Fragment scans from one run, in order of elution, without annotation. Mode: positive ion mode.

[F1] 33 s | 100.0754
90.945; 10 / 100.074; 100

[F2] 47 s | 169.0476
109.065; 10 / 123.111; 13 /
151.011; 8 / 155.024; 8 /
156.979; 9 / 169.047; 100

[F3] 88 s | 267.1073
96.046; 14 / 133.088; 7 /
158.106; 9 / 162.052; 12 /
188.973; 10 / 210.069; 13 /
211.086; 6 / 216.963; 9 /
236.068; 9 / 239.073; 8 /
244.992; 8 / 250.115; 15 /
267.109; 100

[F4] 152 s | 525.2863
86.097; 7 / 89.062; 5 /
178.071; 5 / 209.069; 5 /
215.116; 6 / 216.100; 5 /
227.054; 5 / 229.124; 6 /
231.058; 5 / 237.147; 8 /
242.094; 6 / 259.142; 6 /
299.074; 6 / 306.126; 7 /
307.138; 6 / 369.051; 11 /
376.081; 7 / 412.183; 7 /
415.117; 6 / 431.182; 7 /
488.087; 6 / 525.290; 100

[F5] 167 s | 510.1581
136.075; 31 / 137.091; 18 /
138.080; 9 / 168.047; 49 /
169.057; 9 / 174.078; 9 /
188.079; 11 / 201.127; 9 /
202.088; 9 / 215.092; 23 /
218.060; 9 / 229.153; 9 /
246.034; 10 / 247.103; 10 /
264.111; 10 / 265.105; 15 /
277.112; 9 / 362.110; 9 /
453.128; 10 / 467.242; 9 /
494.287; 31 / 510.156; 100

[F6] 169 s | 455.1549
151.052; 14 / 153.067; 21 /
168.065; 14 / 169.047; 13 /
169.066; 15 / 178.071; 19 /
180.082; 39 / 190.066; 20 /
191.071; 39 / 192.077; 48 /
195.068; 22 / 196.074; 21 /
205.074; 16 / 206.086; 20 /
207.092; 100 / 208.068; 17 /
208.085; 28 / 223.085; 47 /
235.099; 29 / 251.094; 41 /
391.129; 23 / 419.150; 15

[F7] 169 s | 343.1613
79.052; 7 / 151.055; 8 /
171.072; 10 / 174.051; 8 /
181.102; 7 / 182.073; 9 /
183.113; 8 / 198.110; 9 /
207.106; 7 / 209.082; 8 /
211.027; 7 / 214.086; 8 /
251.173; 7 / 254.131; 9 /
269.111; 8 / 272.165; 7 /
292.796; 7 / 296.117; 9 /
301.127; 8 / 322.119; 12 /
341.159; 7 / 343.165; 100

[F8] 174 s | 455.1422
140.048; 6 / 152.063; 5 /
153.070; 13 / 176.057; 6 /
177.058; 3 / 178.066; 6 /
179.070; 4 / 180.080; 23 /
181.084; 5 / 190.067; 21 /
191.075; 9 / 192.069; 6 /
196.075; 4 / 201.045; 4 /
205.074; 9 / 206.083; 9 /
207.091; 100 / 208.095; 15 /
235.098; 35 / 236.098; 11 /
425.117; 3 / 453.154; 3

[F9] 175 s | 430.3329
81.070; 9 / 82.035; 8 /
152.067; 11 / 152.998; 9 /
164.059; 10 / 187.100; 10 /
220.129; 9 / 269.120; 10 /
271.207; 10 / 272.148; 11 /
273.206; 9 / 291.176; 9 /
302.098; 10 / 375.206; 11 /
375.235; 11 / 377.255; 13 /
384.267; 10 / 389.206; 11 /
394.143; 9 / 427.672; 11 /
428.319; 16 / 430.333; 100

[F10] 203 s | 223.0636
97.987; 22 / 112.989; 23 /
119.998; 15 / 121.976; 22 /
159.953; 22 / 180.985; 22 /
193.106; 21 / 200.987; 18 /
202.034; 11 / 207.034; 59 /
209.012; 76 / 210.012; 39 /
215.021; 13 / 223.066; 100

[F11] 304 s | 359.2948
81.068; 12 / 95.086; 10 /
107.084; 6 / 109.101; 22 /
121.102; 18 / 135.117; 24 /
149.132; 17 / 151.111; 6 /
163.149; 17 / 177.163; 15 /
181.121; 12 / 189.164; 7 /
195.136; 12 / 223.167; 6 /
235.168; 7 / 249.181; 12 /
263.196; 13 / 277.208; 6 /
323.271; 9 / 341.284; 17 /
342.292; 6 / 359.297; 100

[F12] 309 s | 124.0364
113.963; 57 / 115.936; 100

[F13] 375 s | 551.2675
158.986; 5 / 209.111; 6 /
376.175; 6 / 377.176; 6 /
379.187; 7 / 391.193; 12 /
393.211; 16 / 395.221; 7 /
396.209; 5 / 407.219; 18 /
408.231; 6 / 423.258; 10 /
435.240; 10 / 436.219; 6 /
449.240; 5 / 451.240; 6 /
493.228; 6 / 494.226; 8 /
495.277; 7 / 523.269; 19 /
524.276; 8 / 551.262; 100

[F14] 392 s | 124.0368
83.062; 24 / 98.007; 21 /
124.037; 100

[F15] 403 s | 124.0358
83.062; 100 / 116.974; 56

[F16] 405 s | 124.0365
119.012; 57 / 124.037; 100

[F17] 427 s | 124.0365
82.996; 11 / 108.051; 5 /
124.038; 100

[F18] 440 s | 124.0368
123.068; 10 / 123.089; 25 /
124.015; 14 / 124.038; 64 /
124.085; 100

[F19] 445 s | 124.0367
82.034; 9 / 107.052; 20 /
115.960; 17 / 124.039; 100

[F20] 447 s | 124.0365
83.057; 29 / 93.045; 18 /
107.059; 24 / 124.038; 100

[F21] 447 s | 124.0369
84.044; 51 / 95.047; 90 /
124.038; 100

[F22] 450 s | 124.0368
90.001; 34 / 97.009; 43 /
124.038; 100

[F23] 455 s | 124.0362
93.066; 38 / 124.038; 100

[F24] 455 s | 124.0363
83.062; 22 / 124.038; 100

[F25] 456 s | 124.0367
78.040; 20 / 83.060; 26 /
84.043; 16 / 97.013; 29 /
106.012; 23 / 122.026; 29 /
124.038; 100

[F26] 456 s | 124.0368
123.059; 5 / 123.075; 13 /
123.963; 7 / 124.038; 25 /
124.087; 100

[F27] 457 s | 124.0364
84.049; 18 / 115.843; 7 /
124.037; 100

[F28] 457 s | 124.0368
116.968; 18 / 124.036; 100

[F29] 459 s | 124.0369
123.090; 11 / 124.005; 5 /
124.040; 23 / 124.085; 100

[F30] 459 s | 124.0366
83.061; 41 / 117.963; 13 /
124.039; 100

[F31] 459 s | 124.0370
107.059; 20 / 124.037; 100

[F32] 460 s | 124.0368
106.018; 15 / 108.075; 9 /
114.980; 18 / 124.035; 100

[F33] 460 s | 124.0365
83.059; 23 / 124.040; 100

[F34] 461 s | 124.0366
83.060; 100

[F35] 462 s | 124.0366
123.068; 4 / 123.086; 12 /
124.044; 8 / 124.087; 100

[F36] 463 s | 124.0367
81.072; 20 / 124.038; 100

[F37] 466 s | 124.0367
83.057; 23 / 97.008; 7 /
101.951; 9 / 124.037; 100

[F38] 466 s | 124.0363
123.116; 5 / 124.033; 4 /
124.064; 17 / 124.088; 100

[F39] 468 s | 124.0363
97.012; 39 / 124.036; 100

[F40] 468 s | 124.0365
123.092; 13 / 124.038; 45 /
124.087; 100

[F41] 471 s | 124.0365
83.064; 33 / 124.036; 100

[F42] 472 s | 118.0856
100.076; 12 / 118.086; 100

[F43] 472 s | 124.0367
83.060; 38 / 124.038; 100

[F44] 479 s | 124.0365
82.066; 7 / 124.038; 100

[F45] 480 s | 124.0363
82.064; 33 / 95.050; 17 /
124.034; 100

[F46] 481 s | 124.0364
83.060; 20 / 124.036; 100

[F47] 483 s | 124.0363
83.059; 9 / 124.036; 100

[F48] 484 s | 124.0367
83.061; 17 / 124.035; 100

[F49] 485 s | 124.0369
83.060; 56 / 124.040; 100

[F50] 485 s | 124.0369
83.043; 50 / 97.068; 28 /
106.073; 23 / 108.030; 47 /
124.041; 100

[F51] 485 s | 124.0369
94.030; 20 / 124.035; 100

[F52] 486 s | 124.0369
83.059; 10 / 124.036; 100

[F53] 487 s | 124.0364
83.059; 32 / 124.035; 100

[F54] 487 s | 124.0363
123.089; 11 / 124.037; 27 /
124.087; 100

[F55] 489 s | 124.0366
83.059; 63 / 107.087; 20 /
124.036; 100

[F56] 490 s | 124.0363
83.059; 43 / 84.044; 24 /
124.039; 100

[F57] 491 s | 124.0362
84.038; 18 / 84.064; 31 /
124.037; 100

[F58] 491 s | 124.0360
83.059; 11 / 124.036; 100

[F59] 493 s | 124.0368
83.055; 21 / 124.037; 100

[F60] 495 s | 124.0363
83.061; 21 / 124.036; 100

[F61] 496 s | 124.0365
83.063; 44 / 124.039; 100

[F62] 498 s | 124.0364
106.072; 38 / 124.036; 100

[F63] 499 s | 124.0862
116.972; 3 / 124.086; 100

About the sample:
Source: Homo sapiens
Acquired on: maXis
Method: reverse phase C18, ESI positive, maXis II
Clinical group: healthy
Extract: methanol-water (1:1)
Material: feces
Project: twin study
